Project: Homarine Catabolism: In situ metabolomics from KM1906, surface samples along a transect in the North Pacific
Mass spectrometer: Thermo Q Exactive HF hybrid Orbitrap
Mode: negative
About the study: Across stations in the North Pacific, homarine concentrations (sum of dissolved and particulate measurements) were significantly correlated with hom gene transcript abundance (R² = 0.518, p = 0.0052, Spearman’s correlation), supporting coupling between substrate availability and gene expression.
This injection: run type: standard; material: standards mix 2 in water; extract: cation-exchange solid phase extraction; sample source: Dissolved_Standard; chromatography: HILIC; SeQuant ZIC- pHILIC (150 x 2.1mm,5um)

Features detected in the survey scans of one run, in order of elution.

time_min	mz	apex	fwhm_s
15.77	125.035	7.0e4	13
15.77	172.007	6.2e4	20
15.77	292.891	5.7e4	15
15.78	249.146	2.5e5	16
15.80	138.909	5.6e4	33
15.80	420.854	5.1e4	6
15.81	212.240	9.5e4	15
15.83	543.967	9.1e4	10
15.83	313.931	7.9e4	8
15.83	235.121	7.1e4	45
15.83	290.894	5.8e4	15
15.83	149.008	5.6e4	11
15.87	68.013	3.3e5	13
15.87	92.024	2.1e5	10
15.87	134.035	2.0e5	7
15.87	82.029	1.9e5	14
15.87	81.045	1.8e5	10
15.87	82.040	1.8e5	10
15.87	105.045	1.7e5	34
15.87	130.040	1.5e5	8
15.87	95.024	1.4e5	15
15.87	157.051	1.1e5	15
15.87	133.051	9.0e4	35
15.90	196.903	1.1e5	40
15.90	138.066	5.7e4	16
15.92	165.019	6.5e4	11
15.92	96.008	6.5e4	33
15.92	99.008	5.2e4	11
15.92	137.035	4.0e4	6
15.93	138.019	6.5e4	15
15.93	82.960	5.4e4	20
15.95	211.912	3.0e5	7
15.95	212.235	2.3e5	8
15.95	99.925	1.3e5	58
15.95	118.926	1.3e5	78
15.95	115.003	5.4e4	9
15.96	420.855	8.6e4	18
15.96	200.986	6.2e4	26
15.98	211.272	4.4e4	5
16.00	358.881	1.4e5	6
16.00	350.860	8.4e4	70
16.00	300.904	6.7e4	29
16.01	61.002	1.6e5	6
16.01	233.924	6.0e4	6
16.01	171.102	4.7e4	10
16.04	314.886	6.6e4	12
16.04	414.846	5.3e4	6
16.06	65.013	2.5e5	4
16.06	136.051	1.9e5	5
16.06	150.066	1.2e5	11
16.06	189.077	7.6e4	6
16.07	121.051	2.0e5	17
16.07	92.024	2.0e5	7
16.07	159.067	1.9e5	4
16.07	163.062	1.9e5	8
16.07	122.035	1.9e5	4
16.07	123.055	1.6e5	9
16.07	130.040	1.5e5	22
16.07	90.009	1.1e5	6
16.07	162.066	1.1e5	10
16.07	175.062	1.0e5	6
16.07	93.008	8.6e4	7
16.07	177.077	8.0e4	6
16.07	97.040	7.1e4	5
16.07	280.903	6.9e4	11
16.09	276.932	1.1e5	93
16.10	77.968	5.7e4	7
16.12	121.040	9.2e4	5
16.12	147.067	8.7e4	6
16.14	212.017	1.4e5	31
16.14	360.889	7.1e4	29
16.15	172.007	7.9e4	29
16.15	123.960	4.4e4	12
16.17	155.946	7.7e4	16
16.17	138.019	6.5e4	20
16.17	292.891	6.4e4	11
16.17	392.863	5.2e4	9
16.18	414.846	6.0e4	7
16.20	249.977	3.1e5	5
16.20	237.124	9.5e4	18
16.20	335.902	5.7e4	9
16.20	149.008	5.3e4	7
16.21	145.051	3.2e5	5
16.21	211.912	2.8e5	7
16.21	148.051	2.7e5	5
16.21	120.056	2.3e5	9
16.21	105.045	2.0e5	6
16.21	171.067	2.0e5	5
16.21	136.051	2.0e5	12
16.21	131.035	1.9e5	21
16.21	118.040	1.6e5	9
16.21	159.067	1.6e5	10
16.21	107.024	1.6e5	12
16.21	175.062	1.5e5	4
16.21	121.040	1.3e5	10
16.21	220.936	8.0e4	22
16.21	147.067	7.8e4	9
16.21	119.024	6.7e4	9
16.21	61.969	5.6e4	12
16.21	124.028	5.2e4	7
16.23	212.240	1.3e5	13
16.24	250.947	8.3e4	14
16.24	146.024	3.8e4	7
16.27	227.003	8.8e4	10
16.27	314.886	5.8e4	14
16.27	93.017	5.0e4	16
16.29	146.097	8.1e4	19
16.29	216.921	7.0e4	8
16.31	92.024	2.2e5	8
16.31	122.035	1.8e5	8
16.31	124.051	1.2e5	10
16.31	189.077	7.8e4	14
16.31	71.013	5.5e4	21
16.32	215.082	4.9e4	10
16.34	165.018	8.7e4	23
16.34	88.003	6.9e4	7
16.35	178.902	9.5e4	41
16.35	186.078	8.2e4	9
16.35	219.175	5.9e4	9
16.37	112.998	4.2e4	6
16.38	414.845	6.8e4	7
16.38	458.840	6.7e4	7
16.38	436.858	6.2e4	11
16.40	114.933	2.5e5	65
16.40	209.009	8.1e4	9
16.41	102.027	6.8e4	24
16.43	320.896	1.2e5	47
16.43	95.975	5.9e4	11
16.45	258.921	1.8e5	134
16.45	138.909	7.1e4	5
16.45	78.958	7.1e4	21
16.45	149.008	6.1e4	8
16.45	292.892	5.7e4	9
16.45	123.960	4.6e4	8
16.46	244.875	5.6e4	11
16.48	99.019	7.3e4	9
16.48	290.894	6.9e4	17
16.48	91.980	4.9e4	7
16.51	192.911	1.6e5	61
16.51	178.903	7.0e4	13
16.52	74.993	9.3e4	32
16.52	328.879	6.8e4	8
16.52	61.036	6.0e4	6
16.52	77.968	4.7e4	10
16.54	206.163	5.9e4	13
16.54	268.925	5.4e4	7
16.54	143.070	5.3e4	5
16.54	88.003	4.1e4	7
16.56	335.902	5.7e4	12
16.57	186.078	9.3e4	7
16.57	159.067	7.3e4	11
16.57	149.046	6.8e4	4
16.57	162.067	5.6e4	8
16.59	458.839	7.0e4	12
16.59	280.903	5.9e4	12
16.63	211.912	3.1e5	7
16.63	420.855	7.1e4	30
16.65	212.132	1.6e5	67
16.65	414.845	7.7e4	7
16.65	233.923	5.9e4	10
16.66	227.005	1.0e5	90
16.66	96.008	8.0e4	19
16.66	93.018	8.0e4	20
16.66	283.629	7.6e4	35
16.66	215.081	5.3e4	14
16.68	112.998	8.6e4	30
16.68	157.011	8.1e4	35
16.69	237.124	6.5e4	11
16.69	124.028	6.0e4	7
16.71	135.035	9.5e4	37
16.71	215.082	6.3e4	6
16.71	94.029	5.9e4	4
16.74	121.051	2.0e5	7
16.74	148.051	1.9e5	12
16.74	171.067	1.7e5	7
16.74	175.062	1.5e5	7
16.74	150.066	1.5e5	20
16.74	186.078	1.5e5	7
16.74	90.009	1.0e5	10
16.74	189.078	8.5e4	9
16.74	93.008	8.4e4	22
16.74	78.958	5.7e4	20
16.76	145.051	3.1e5	7
16.76	120.056	2.6e5	6
16.76	157.051	2.1e5	6
16.76	131.035	2.0e5	10
16.76	118.040	2.0e5	7
16.76	130.040	1.8e5	10
16.76	134.035	1.7e5	10
16.76	133.051	1.6e5	7
16.76	159.067	1.3e5	7
16.76	147.067	9.8e4	9
16.76	380.042	9.0e4	9
16.77	358.060	1.5e5	15
16.77	63.961	6.5e4	85
16.79	212.018	1.7e5	17
16.79	172.007	1.4e5	18
16.80	184.967	1.3e5	33
16.80	99.019	6.7e4	16
16.80	146.024	5.0e4	15
